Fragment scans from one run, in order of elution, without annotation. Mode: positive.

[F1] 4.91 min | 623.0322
(623.031 892), (558.015 315), (541.007 115), (540.005 999), (477.987 394), (475.992 220), (457.977 75), (455.984 221), (415.971 135), (413.975 166), (411.981 41), (395.964 43), (393.969 234), (353.953 51), (351.958 80), (333.947 46), (331.951 118), (289.944 76), (287.946 56)

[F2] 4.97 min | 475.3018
(475.299 999), (473.341 126), (473.251 140), (225.155 110), (225.123 112), (211.144 126), (209.151 106), (201.159 197), (201.096 139), (199.154 151), (199.114 143), (191.101 108), (189.122 106), (187.145 155), (187.108 232), (185.130 167), (177.087 106), (175.145 126), (173.133 164), (173.093 180), (171.116 146), (165.087 106), (163.105 132), (161.128 198), (159.115 299), (157.099 122), (149.132 109), (147.115 237), (145.098 226), (143.080 126), (137.130 182), (133.101 221), (121.099 163), (119.084 155), (109.098 242), (107.082 151)

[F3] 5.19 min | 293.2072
(293.204 999), (260.233 52), (260.136 76), (236.144 75), (214.160 58), (203.012 60), (202.091 68), (201.163 67), (198.128 61), (196.089 53), (189.154 67), (186.086 60), (180.029 56), (175.110 102), (175.041 50), (166.164 58), (165.125 61), (163.107 84), (161.128 53), (156.097 62), (149.063 49), (146.101 48), (137.130 64), (135.117 53), (134.991 52), (133.098 55), (133.015 56), (131.080 103), (123.118 58), (121.092 49), (109.095 53)

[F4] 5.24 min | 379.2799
(379.279 999), (377.192 90), (362.267 74), (361.284 77), (360.184 58), (334.264 51), (316.153 54), (297.057 74), (289.196 51), (285.206 70), (285.092 50), (271.170 67), (225.121 58), (223.099 74), (217.158 80), (215.093 61), (213.163 59), (207.092 60), (205.047 59), (199.153 51), (191.137 53), (185.129 67), (184.031 50), (175.149 63), (171.116 62), (161.086 69), (151.104 61), (149.128 93), (147.113 67), (145.097 119), (135.119 53), (121.099 52), (121.060 70), (109.097 54), (108.085 92), (97.064 75)

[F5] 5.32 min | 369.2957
(369.297 999), (359.223 55), (332.160 77), (269.164 65), (269.074 56), (268.171 56), (265.952 53), (263.978 53), (252.182 52), (245.937 57), (228.985 55), (222.019 55), (215.182 59), (210.227 67), (210.188 56), (207.017 53), (199.151 52), (197.079 59), (182.137 63), (179.123 52), (173.072 60), (171.082 58), (167.109 101), (165.091 56), (149.090 54), (145.097 100), (135.118 78), (124.119 96), (121.096 135), (121.058 96), (121.028 67), (119.081 110), (111.075 80), (109.064 56), (97.060 53), (95.083 149)

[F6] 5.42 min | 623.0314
(623.033 909), (558.016 284), (541.010 109), (540.006 999), (478.987 48), (477.989 379), (475.993 246), (457.982 70), (455.986 188), (415.971 144), (413.976 171), (395.965 44), (393.970 226), (373.963 54), (353.954 45), (351.956 74), (331.951 134), (329.959 47), (291.937 49), (289.942 64), (287.947 48)

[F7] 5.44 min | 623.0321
(623.031 894), (558.016 306), (541.008 112), (540.006 999), (478.986 49), (477.988 348), (475.993 190), (457.982 73), (455.986 212), (415.971 151), (413.975 166), (393.967 234), (353.956 48), (351.959 92), (331.952 108), (329.957 46), (291.936 48), (290.925 42), (289.941 77), (287.946 41), (269.934 40)

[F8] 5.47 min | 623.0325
(623.032 869), (558.016 327), (541.009 95), (540.005 999), (478.987 44), (477.989 380), (475.993 205), (457.983 60), (455.986 179), (415.972 123), (413.975 128), (395.966 43), (393.969 220), (353.954 56), (351.959 88), (331.954 101), (291.935 42), (289.942 75), (287.944 46), (269.935 44)

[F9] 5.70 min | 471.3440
(469.336 547), (469.295 391), (468.326 489), (455.316 362), (453.330 837), (315.198 461), (269.150 450), (249.186 387), (241.158 405), (233.151 426), (231.172 807), (229.166 508), (219.167 379), (213.162 485), (213.124 405), (207.135 375), (201.163 391), (201.131 501), (189.164 999), (189.124 534), (187.144 659), (187.107 549), (185.132 405), (179.139 366), (179.102 368), (177.158 401), (175.148 614), (173.130 667), (163.145 680), (161.129 420), (159.116 876), (157.100 358), (147.115 436), (135.115 538), (133.099 716), (121.100 510)

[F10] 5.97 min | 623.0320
(623.031 850), (559.017 48), (558.017 295), (541.007 102), (540.006 999), (478.989 49), (477.988 395), (475.993 253), (457.982 61), (455.987 196), (415.972 124), (413.976 136), (395.961 53), (393.970 231), (373.964 47), (353.956 40), (351.958 104), (333.948 41), (331.953 121), (329.954 41), (291.938 54), (289.943 81), (287.947 41), (269.935 48), (125.988 43)

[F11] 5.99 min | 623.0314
(623.032 886), (558.015 307), (541.006 132), (540.005 999), (478.989 57), (477.987 397), (475.992 226), (457.983 82), (455.986 196), (415.972 162), (413.974 137), (395.964 49), (393.970 223), (373.965 45), (353.955 54), (351.958 88), (331.952 137), (329.956 42), (289.942 77), (269.936 42)

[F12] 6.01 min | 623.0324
(623.031 975), (559.016 46), (558.016 342), (541.007 124), (540.005 999), (478.987 58), (477.988 401), (475.992 230), (457.983 60), (455.986 187), (415.971 136), (413.975 125), (393.970 208), (353.954 43), (351.958 81), (333.947 45), (331.951 107), (289.942 60), (287.945 45)

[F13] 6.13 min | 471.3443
(471.342 999), (425.344 106), (317.211 121), (267.136 76), (251.175 75), (247.166 97), (239.138 89), (235.167 266), (231.174 97), (227.143 95), (219.164 112), (217.194 80), (217.158 126), (216.184 77), (211.146 79), (205.159 81), (203.178 80), (199.142 241), (193.122 81), (189.160 232), (189.089 114), (187.145 119), (187.106 146), (179.108 98), (175.146 104), (175.108 143), (171.112 80), (161.128 181), (159.113 94), (157.096 127), (147.114 134), (135.114 87), (133.096 146), (123.117 86), (121.100 85), (109.098 237)

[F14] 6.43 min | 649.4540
(649.451 999), (647.370 72), (633.408 33), (560.299 28), (499.289 25), (435.350 33), (431.303 25), (337.181 33), (327.229 29), (323.247 28), (317.182 27), (305.257 36), (277.188 31), (270.103 26), (269.221 31), (245.154 32), (235.176 30), (233.128 26), (221.124 25), (218.114 26), (209.132 31), (184.990 31), (184.071 42), (179.179 31), (179.104 54), (175.076 27), (166.091 27), (161.132 49), (159.116 39), (145.096 39), (139.072 26), (135.043 29), (127.041 32), (121.097 33), (111.080 29), (109.101 56)

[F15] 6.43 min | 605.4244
(605.424 999), (603.440 44), (603.372 25), (602.409 22), (585.334 19), (568.423 16), (547.223 20), (469.344 16), (450.305 16), (429.360 22), (327.270 19), (307.163 19), (305.269 19), (288.165 19), (285.176 16), (279.140 25), (265.096 16), (256.230 16), (247.130 24), (245.153 23), (229.168 17), (216.110 17), (209.130 24), (207.107 18), (199.141 20), (191.106 17), (187.105 22), (180.101 17), (165.131 25), (157.095 30), (150.093 16), (149.054 21), (140.066 16), (137.096 22), (133.094 16), (125.129 22)

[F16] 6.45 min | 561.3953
(561.398 999), (559.353 99), (525.396 39), (521.308 46), (499.344 31), (491.224 33), (483.314 32), (481.300 41), (446.375 45), (407.133 35), (389.178 33), (361.279 32), (337.227 41), (331.232 32), (291.228 34), (283.166 31), (245.147 45), (235.172 46), (234.088 39), (233.158 44), (232.174 43), (225.110 35), (221.121 32), (215.145 36), (202.176 33), (201.157 49), (189.156 85), (177.159 37), (175.116 60), (172.141 32), (165.091 42), (163.109 33), (149.046 38), (146.069 41), (115.058 34), (109.099 47)

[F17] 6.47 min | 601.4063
(601.410 999), (583.410 85), (582.310 66), (558.374 79), (540.419 63), (511.307 63), (502.368 71), (460.347 82), (459.355 160), (453.263 106), (439.376 62), (387.265 66), (375.206 73), (320.205 60), (290.297 71), (258.084 89), (250.185 60), (249.189 63), (233.149 76), (232.190 89), (229.121 90), (225.160 68), (224.067 74), (219.128 61), (217.087 71), (215.136 64), (197.131 63), (183.101 68), (175.149 64), (173.133 83), (163.144 96), (156.083 72), (153.087 75), (144.162 66), (141.071 60), (95.082 151)

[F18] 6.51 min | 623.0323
(623.031 985), (559.020 41), (558.014 358), (541.007 110), (540.005 999), (478.985 42), (477.988 430), (475.993 273), (457.983 69), (455.986 213), (415.971 149), (413.976 153), (393.969 251), (373.962 53), (353.954 65), (351.959 93), (333.947 42), (331.953 128), (329.957 61), (309.949 49), (289.943 74), (287.946 50), (204.971 49)

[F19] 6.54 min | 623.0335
(623.034 915), (559.019 45), (558.014 322), (541.010 110), (540.006 999), (478.984 43), (477.988 379), (475.993 246), (457.981 70), (455.985 198), (415.972 145), (413.976 133), (393.969 288), (373.963 45), (353.955 56), (351.960 83), (331.952 141), (289.942 92), (269.935 42)

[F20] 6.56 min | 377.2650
(377.265 999), (375.302 187), (375.219 57), (361.844 48), (301.109 46), (280.201 47), (277.194 97), (263.181 56), (252.180 59), (251.180 105), (250.170 224), (249.163 227), (236.155 126), (235.144 212), (224.151 101), (223.147 195), (221.134 51), (211.143 49), (210.188 49), (209.132 112), (208.124 65), (207.132 53), (207.096 51), (196.127 59), (195.113 173), (183.114 66), (173.130 74), (157.105 67), (153.066 49), (142.074 52), (138.062 56), (120.077 54), (120.044 57), (115.072 57), (105.068 64), (97.063 46)

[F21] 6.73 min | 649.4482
(649.447 999), (647.465 90), (647.419 125), (647.368 64), (646.428 52), (579.227 62), (513.332 57), (477.221 47), (445.378 50), (407.050 61), (359.288 51), (325.118 58), (283.205 68), (265.149 55), (263.109 56), (262.141 54), (249.184 67), (221.152 97), (213.162 50), (207.096 54), (203.063 60), (199.107 57), (195.109 66), (195.060 52), (185.085 96), (183.095 60), (177.161 51), (163.077 55), (161.127 85), (161.091 64), (147.116 56), (139.075 71), (136.118 47), (135.116 58), (123.120 50), (107.085 66)

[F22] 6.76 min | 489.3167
(489.314 999), (487.354 47), (487.299 72), (472.311 76), (471.311 424), (443.316 49), (422.317 46), (376.173 196), (375.168 504), (320.107 68), (319.385 50), (319.108 447), (303.158 48), (264.049 44), (263.046 247), (259.166 70), (251.196 55), (221.146 45), (215.178 60), (207.135 86), (203.105 55), (202.163 58), (199.145 46), (190.087 44), (189.169 45), (187.150 54), (185.130 71), (175.145 66), (171.110 54), (149.124 72), (147.111 81), (139.071 44), (133.096 63), (111.083 44), (107.082 56), (105.069 52)

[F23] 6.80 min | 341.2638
(341.266 999), (339.171 67), (323.272 75), (293.207 58), (285.152 56), (275.204 52), (213.004 57), (189.161 89), (163.146 64), (162.132 90), (145.096 57), (135.112 72), (133.096 52), (111.115 65), (109.095 190)

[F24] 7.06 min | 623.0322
(623.031 969), (559.022 44), (558.016 351), (541.007 133), (540.006 999), (478.990 49), (477.987 420), (475.992 237), (457.983 107), (455.985 218), (415.971 175), (413.974 165), (395.964 61), (393.968 230), (373.965 49), (351.957 80), (349.967 44), (331.952 122), (329.955 41), (291.940 52), (289.942 76), (287.945 40), (274.932 40), (204.969 41)

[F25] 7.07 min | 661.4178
(661.416 999), (659.452 48), (644.396 49), (641.437 28), (634.424 32), (598.260 21), (591.361 21), (590.363 77), (589.354 225), (544.359 38), (480.309 26), (477.278 25), (476.269 83), (462.264 45), (457.321 26), (435.253 24), (357.273 29), (336.197 24), (335.200 24), (329.082 31), (307.262 23), (301.073 36), (283.144 21), (277.151 31), (243.211 24), (222.104 53), (215.095 20), (203.141 30), (191.178 46), (189.160 22), (175.151 26), (142.080 24), (140.067 36), (137.054 21), (105.067 22), (97.066 21)

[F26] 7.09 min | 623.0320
(623.031 962), (558.015 318), (541.005 108), (540.005 999), (478.986 63), (477.988 417), (475.993 242), (457.984 76), (455.984 201), (415.969 161), (413.977 153), (395.966 48), (393.969 205), (353.955 55), (351.958 104), (333.949 41), (331.953 102), (329.954 42), (291.939 43), (290.924 42), (289.943 65), (287.943 56), (269.937 42), (125.988 49)

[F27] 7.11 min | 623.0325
(623.031 948), (559.022 43), (558.016 334), (541.006 99), (540.004 999), (478.986 47), (477.988 374), (475.993 227), (457.982 58), (455.987 208), (415.970 144), (413.974 130), (393.968 227), (353.953 48), (351.956 100), (349.963 40), (333.946 45), (331.954 124), (290.927 46), (289.940 72)

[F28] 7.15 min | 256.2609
(256.261 999), (254.135 24), (214.227 17), (199.153 27), (195.050 20), (172.168 19), (164.996 17), (158.150 41), (144.136 19), (133.099 21), (130.122 44), (121.098 30), (117.110 17), (116.105 60), (102.090 139)

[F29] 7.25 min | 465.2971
(465.296 999), (448.299 34), (447.312 25), (283.172 31), (271.128 25), (269.231 35), (261.144 29), (255.074 33), (231.205 35), (225.046 52), (219.140 40), (215.142 24), (213.164 36), (211.140 24), (205.154 33), (203.176 25), (203.146 24), (201.122 39), (189.158 32), (175.116 25), (173.128 30), (171.112 25), (165.084 34), (163.069 30), (159.120 35), (154.059 25), (153.125 40), (147.111 30), (140.078 26), (135.117 26), (132.087 30), (125.095 24), (123.114 29), (121.060 26), (109.092 27), (107.082 32)

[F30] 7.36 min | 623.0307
(623.033 848), (607.254 45), (566.253 52), (565.245 54), (559.019 43), (558.017 371), (541.006 126), (540.005 999), (538.254 83), (494.003 40), (478.993 49), (477.989 371), (475.992 244), (457.983 73), (455.988 224), (415.969 143), (413.976 143), (395.966 47), (393.969 247), (391.975 46), (373.963 46), (353.954 62), (351.959 78), (331.953 100), (291.937 52), (289.941 77), (287.948 44), (125.989 43)

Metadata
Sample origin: Atta texana
MS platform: maXis
Setting: fungus garden layer D
Method: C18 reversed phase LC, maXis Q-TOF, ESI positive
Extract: dichloromethane-methanol (2:1)
Material: fungus garden
Title: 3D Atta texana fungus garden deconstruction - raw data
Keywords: Atta texana, Fungus-growing Atta texana
